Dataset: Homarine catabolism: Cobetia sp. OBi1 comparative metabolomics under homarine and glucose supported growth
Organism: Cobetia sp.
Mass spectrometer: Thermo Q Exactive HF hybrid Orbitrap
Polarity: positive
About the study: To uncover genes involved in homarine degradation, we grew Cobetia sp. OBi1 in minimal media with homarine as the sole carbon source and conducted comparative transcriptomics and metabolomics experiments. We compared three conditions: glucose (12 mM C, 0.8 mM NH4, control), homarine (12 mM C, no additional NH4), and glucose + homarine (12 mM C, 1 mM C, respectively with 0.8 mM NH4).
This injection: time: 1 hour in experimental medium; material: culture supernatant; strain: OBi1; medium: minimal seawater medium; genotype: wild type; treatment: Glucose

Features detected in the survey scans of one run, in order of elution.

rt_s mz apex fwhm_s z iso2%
279 134.118 8.2e4 29 - -
279 186.186 3.6e4 14 - -
279 120.081 2.8e4 18 - -
279 184.003 2.7e4 23 - -
279 148.040 2.4e4 25 - -
279 100.113 1.6e5 171 - -
279 294.124 1.1e5 245 - -
279 249.103 9.6e4 32 - -
279 104.038 5.0e4 165 - -
279 96.289 4.9e4 9 - -
279 243.055 3.7e4 12 - -
279 180.102 3.2e4 13 - -
279 95.019 3.2e4 13 - -
279 141.066 2.9e4 29 - -
279 114.067 2.6e4 59 - -
279 153.077 2.1e4 15 - -
280 473.265 4.3e4 13 - -
280 153.066 3.7e4 4 - -
280 233.112 3.4e4 55 - -
280 194.998 3.3e4 29 - -
280 332.186 2.7e4 46 - -
280 439.041 2.5e4 12 - -
281 407.050 4.5e4 8 - -
281 227.831 4.1e4 48 - -
281 217.108 3.9e4 27 - -
281 126.078 3.7e4 16 - -
281 122.024 3.2e4 7 - -
282 346.025 6.8e4 16 - -
282 89.072 6.6e4 21 - -
282 432.239 6.1e4 32 - -
282 366.374 4.3e4 15 - -
282 227.827 4.2e4 23 - -
282 285.201 4.1e4 5 - -
282 310.045 3.5e4 6 - -
282 70.041 3.4e4 15 - -
282 103.087 3.3e4 7 - -
282 213.094 3.2e4 41 - -
282 68.050 2.9e4 65 - -
282 123.485 2.5e4 13 - -
283 404.079 5.7e4 16 - -
